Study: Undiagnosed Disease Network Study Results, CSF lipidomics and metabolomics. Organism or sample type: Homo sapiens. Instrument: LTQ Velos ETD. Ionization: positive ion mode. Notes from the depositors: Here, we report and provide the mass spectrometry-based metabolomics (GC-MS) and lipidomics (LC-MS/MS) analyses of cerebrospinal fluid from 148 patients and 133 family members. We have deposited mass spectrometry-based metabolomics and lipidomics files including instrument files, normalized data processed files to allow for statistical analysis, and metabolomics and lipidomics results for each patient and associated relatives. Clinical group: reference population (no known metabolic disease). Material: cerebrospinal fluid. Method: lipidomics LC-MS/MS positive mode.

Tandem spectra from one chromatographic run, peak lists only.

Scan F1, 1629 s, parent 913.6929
strong (>30%): 375.1720 431.2343 487.2949
medium (5-30%): 369.3510 819.5755

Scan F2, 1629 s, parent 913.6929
strong (>30%): 545.3500
medium (5-30%): 544.7292

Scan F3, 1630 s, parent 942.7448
strong (>30%): 375.1701 431.2336 487.2990
medium (5-30%): 90.8998 128.1210 128.9204 169.1635 243.0481 248.2025 293.9710 360.8696 369.3545 426.4933 443.0035 576.9417 642.4810 654.3835 665.9373 682.6214 701.9259 892.4620 896.6356

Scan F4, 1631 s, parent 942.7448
strong (>30%): 574.3568
medium (5-30%): 487.2603
weak (<5%): 924.9241 925.7689

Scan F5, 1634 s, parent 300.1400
strong (>30%): 240.1733 283.2441
medium (5-30%): 106.0943 152.0543 154.1727 155.1722 170.1738 215.2155 232.1776 244.2845 245.1809 254.2533 254.9773 258.1378 265.2464 281.2750
weak (<5%): 169.1996 241.1828

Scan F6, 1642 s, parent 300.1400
strong (>30%): 240.1369 283.2266
medium (5-30%): 113.0901 168.2142 171.0543 187.0569 190.0802 199.2079 245.2523 254.2275 265.0973 282.2386 284.0719 287.9373
weak (<5%): 206.2102 208.1725 212.0789 258.2671 263.9172

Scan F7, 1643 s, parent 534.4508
strong (>30%): 516.5240 517.4623
medium (5-30%): 186.0604 239.1313 250.2490 256.2181 264.2737 278.2584 281.0885 282.1527 365.2459 371.2546 385.3480 391.4011 417.1776 427.1069 434.5143 446.5470 449.1881 461.3539 466.1796 473.4205 474.3373 475.2590 476.1119 477.2610 478.5151 491.3997 492.4914 493.2408 498.4181 499.3466 525.2040 526.0389
weak (<5%): 253.2294 344.2236

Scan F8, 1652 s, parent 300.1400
strong (>30%): 245.1455 282.3082 283.3338 300.1443
medium (5-30%): 97.1365 166.0889 170.1756 177.1012 188.1068 193.0484 199.1874 204.0963 225.2656 240.0992 242.0241 254.2552
weak (<5%): 244.2048

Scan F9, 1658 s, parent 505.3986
strong (>30%): 252.8857 487.2993 505.4037
medium (5-30%): 122.0993 165.2118 224.8998 254.0019 257.1422 267.0522 269.1510 281.1539 283.2342 291.1893 320.9071 407.3421 416.9742 421.3694 428.3336 445.4059 446.1545 447.4244 463.3819 464.2236 469.5422 471.0731 488.3727 491.9721 496.8979 500.0175
weak (<5%): 133.0187 366.1897 374.2904 393.2051 414.6906 477.5756 497.5013

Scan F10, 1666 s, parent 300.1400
strong (>30%): 234.2245 240.2007 257.0998 282.2062 283.2843
medium (5-30%): 114.1506 134.0616 168.2011 188.9985 206.2615 218.2591 245.2711 255.1721

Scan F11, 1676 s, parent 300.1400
strong (>30%): 300.1423
medium (5-30%): 168.0341 265.0660 282.2599 283.2224
weak (<5%): 114.1162 124.0854 133.0189 139.9708 150.1226 163.1400 171.1457 177.1044 187.0959 189.2289 199.0769 200.1114 218.1345 239.9383 242.1303 245.0105 255.2022 273.0669

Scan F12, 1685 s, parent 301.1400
strong (>30%): 240.2081
medium (5-30%): 151.1353 175.1072 204.2043 230.9005 245.2173 264.8013 273.2348 283.3156
weak (<5%): 143.0839 144.8373 165.1502 219.2721 259.0157 269.3179 283.9646

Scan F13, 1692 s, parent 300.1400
strong (>30%): 282.1802 283.1313 300.1374
medium (5-30%): 159.1743 176.1993 205.0797 225.1685 243.2292 257.1826 263.9528
weak (<5%): 105.9956 199.1873 218.1108 241.0977 258.0517 269.0039

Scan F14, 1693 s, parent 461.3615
strong (>30%): 85.0747 99.0618 141.0974 155.0917 289.0492 303.0585 307.1422 321.1454
medium (5-30%): 83.0493 113.1501 148.9848 403.2507 443.3132
weak (<5%): 166.9490 401.2050 442.4734 444.2685

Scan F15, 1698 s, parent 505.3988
strong (>30%): 252.9681 487.4439 488.2773 497.0116 505.3918
medium (5-30%): 122.9849 145.0292 193.1991 208.1013 221.1091 239.1305 261.1109 269.0765 278.2499 285.2369 288.2623 293.1219 321.0372 335.2649 339.1239 364.3458 371.3918 379.2418 395.4811 406.7565 407.3949 429.2185 445.3591 447.2591 450.3500 460.4734 463.1527 464.2756 465.1151 469.3486 486.8286

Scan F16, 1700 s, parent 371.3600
strong (>30%): 135.0888 136.1118 147.0705 148.1008 161.1183 162.1436 175.1700 176.1349 190.1499 204.1484 216.1447 230.1799 234.2400 243.1992 244.1983 245.2516 258.2024 259.2872 260.2260 261.2675 274.2126 275.1863 288.2605 289.2438
medium (5-30%): 149.1270 150.1912 189.2221 203.1111 205.2076 215.2380 217.1779 220.1673 231.2316 235.2238 248.2289 314.2664

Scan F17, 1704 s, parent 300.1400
strong (>30%): 245.1407 282.1787 283.1950
medium (5-30%): 71.9238 135.0979 149.1966 161.9518 162.9582 169.1913 173.0093 174.0515 175.1910 179.2102 189.0060 190.1828 205.9403 230.1004 240.1618 243.0722 256.0156 257.2851 258.1808 285.1913
weak (<5%): 107.0633 114.1219 191.2372 212.1253 255.2737

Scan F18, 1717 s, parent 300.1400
strong (>30%): 242.1520 264.8450 282.2184 283.2437
medium (5-30%): 85.1018 105.0300 169.0597 186.0934 215.0214 216.0141 218.2233 239.9783 244.1947 245.0548 268.2583
weak (<5%): 254.2824

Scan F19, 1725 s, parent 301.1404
strong (>30%): 301.1454
weak (<5%): 301.2000 301.2638

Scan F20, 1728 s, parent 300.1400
strong (>30%): 240.1750 241.2126 242.0675 282.2988 283.2834
medium (5-30%): 182.2106 190.1672 223.2679 244.8589 258.9386 262.0839 290.0923

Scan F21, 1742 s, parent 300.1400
strong (>30%): 300.1399
medium (5-30%): 168.0763 189.2231 202.1281 203.2603 218.1926 240.0662 244.2560 282.2884 283.2412
weak (<5%): 81.1117 101.1395 123.1086 134.8795 147.0772 164.1791 165.1437 171.0151 178.1524 182.1840 184.9951 186.9907 193.1831 215.1549 222.0523 223.2680 230.2332 237.1482 242.0276 244.9499 257.2380 258.2103 263.0925 264.1517 272.2309 285.0918

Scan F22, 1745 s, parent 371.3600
strong (>30%): 371.3584
weak (<5%): 95.0853 109.1008 110.1047 121.1022 122.1041 135.1170 136.1201 147.1170 148.1203 149.1318 150.1356 161.1326 162.1360 176.1518 190.1684 216.1835 220.2153 230.2008 244.2138 245.2177 258.2299 259.2320 260.2464 261.2475 275.2648 289.2806

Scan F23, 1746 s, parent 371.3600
strong (>30%): 135.1755 136.1141 147.0808 148.1889 161.1318 162.1172 163.2056 176.1270 189.1855 190.1778 203.1589 204.1867 205.2235 216.1528 220.2756 230.1992 234.2055 235.2126 243.1393 244.2005 245.2192 258.2325 259.2730 260.2374 261.2838 274.2376 288.2726 289.2976
medium (5-30%): 150.1043 175.1130 191.1692 217.1562 219.1870 233.2484 248.2265 287.3340

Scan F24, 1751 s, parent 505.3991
strong (>30%): 253.1186 445.2950 447.3389 487.3139 488.4136 496.7238 497.5090
medium (5-30%): 174.0665 177.1002 282.0683 296.2215 315.0625 331.0921 338.9002 341.2371 344.1379 353.3132 357.0493 382.3367 384.3554 387.0054 389.0359 411.3244 421.0852 429.2333 438.2148 446.3857 449.3777 459.5324 463.4644 469.1553 469.8462 470.7436 477.2406 478.2838 485.0451

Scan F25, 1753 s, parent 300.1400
strong (>30%): 282.1979 283.2468
medium (5-30%): 139.8981 212.1837 214.0875 218.0946 232.2220 236.2613 239.9404 241.2220 245.2286 258.1380

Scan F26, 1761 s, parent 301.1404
strong (>30%): 301.1453
weak (<5%): 301.1829 301.1990 301.2170

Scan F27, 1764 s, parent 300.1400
strong (>30%): 200.0793 240.0540 242.0311 245.0119 282.3407
medium (5-30%): 100.0568 102.1209 106.0878 110.9568 240.9961 254.9732 265.0207 268.1609

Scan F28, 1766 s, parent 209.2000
strong (>30%): 149.0224 166.9518 190.9868
medium (5-30%): 139.1479 182.2028
weak (<5%): 192.1094

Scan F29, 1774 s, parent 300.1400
strong (>30%): 102.1067 252.9472 265.0980 282.1895 283.0194
medium (5-30%): 106.0605 107.9143 166.2126 168.1046 202.1918 206.1987 225.2241 239.9719 245.0949 256.2363 257.1919 264.1408 270.2921

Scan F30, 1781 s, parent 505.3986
strong (>30%): 253.0076 387.2029 445.0244 447.1845 469.4817 487.5525 488.3981 497.1041
medium (5-30%): 175.1953 219.2563 239.1781 268.9328 281.1476 305.3513 306.7571 309.9319 315.2958 321.1362 335.1355 385.2736 388.1123 389.3180 406.9813 411.6929 434.2856 446.0034 448.0493 461.3335 462.4058 463.0552 472.3530 482.9265 486.4560 489.3315 494.0941 496.2237

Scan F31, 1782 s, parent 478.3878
strong (>30%): 418.3784 420.4527 447.3841 460.2410 461.3124
medium (5-30%): 167.9693 232.2617 293.1264 301.2826 310.1352 358.1740 360.2426 362.3857 363.1449 371.4294 419.2677 421.2704 422.3053 433.3445 436.1576 439.9838 442.1848 443.2609 446.3123 456.0078 470.0047
weak (<5%): 151.1605 253.1724 294.1057 304.1774 308.0782 387.4427 410.4742 438.1272 444.3438 462.3576

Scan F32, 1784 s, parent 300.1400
strong (>30%): 128.1592 207.1713 240.0516 245.1894 254.2114 257.3254 270.9946 272.2621 283.1805
medium (5-30%): 69.0720 106.0763 149.1104 168.0875 241.1949 258.1812 264.2477

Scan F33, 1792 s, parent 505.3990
strong (>30%): 487.3677 488.3365 496.7632 505.3921
medium (5-30%): 174.0971 193.0874 253.0174 321.0746 323.1813 351.3396 375.3028 387.2892 389.2685 401.2074 445.2530 446.3034 447.3459 462.4281 463.2604 464.1749 469.3693 470.4399 497.4185
weak (<5%): 123.1091 155.1688 309.1245 333.1869 370.9634 377.2320 379.4210 431.1444 437.3907 448.3129 459.3063 467.8760 489.1589

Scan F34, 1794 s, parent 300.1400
strong (>30%): 257.9023 282.3246 283.1733
medium (5-30%): 106.0215 154.0511 168.0746 225.0655 240.2881 240.9979 243.1950 270.2006

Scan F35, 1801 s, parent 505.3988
strong (>30%): 253.0508 445.2578 487.3823 488.3170 497.1580
medium (5-30%): 149.1407 151.1149 174.0129 175.1461 177.1490 194.1421 219.1956 267.7587 270.9470 297.1246 311.3160 319.1510 321.1703 330.1446 365.1787 387.0369 388.0490 390.1818 400.7686 409.1457 411.4266 421.0685 438.1340 446.2791 447.2741 448.1100 460.3265 463.2974 469.1762 469.9174 489.1831

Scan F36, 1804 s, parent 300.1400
strong (>30%): 300.1365
medium (5-30%): 225.2742 240.2289 264.1740 282.3374 283.1135
weak (<5%): 81.1073 199.2547 209.1287 236.1006 243.1846 259.1123

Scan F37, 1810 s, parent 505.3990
strong (>30%): 252.9833 445.1285 447.1269 469.3165 487.4084 488.3957 496.9235 497.5246
medium (5-30%): 203.0054 266.9022 269.0779 271.1283 345.1760 351.4352 385.2238 386.7034 387.4000 388.4334 389.2229 389.9784 406.3906 407.3887 411.2274 415.1172 417.3271 429.4214 443.2198 446.1177 448.2630 449.1995 462.3919 463.1594 470.2398 491.7688 496.2908 500.1236

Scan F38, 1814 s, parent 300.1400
strong (>30%): 245.1916 256.0662 282.1815 283.3063
medium (5-30%): 114.1079 138.9809 168.1993 199.2406 202.2551 240.0762 242.2765 257.1078 262.1342 268.0592
weak (<5%): 161.1373 264.3217

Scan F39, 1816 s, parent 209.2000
strong (>30%): 149.0237 166.9073 190.9958
medium (5-30%): 100.1093 139.0964 182.2040
weak (<5%): 153.1639

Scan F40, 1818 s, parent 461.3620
strong (>30%): 85.1077 99.0867 141.1068 155.1033 289.1090 303.0803 307.1703 321.1699
medium (5-30%): 113.0867 148.9810 288.2512 401.2310 403.1550 443.3153
weak (<5%): 167.0762 444.3564
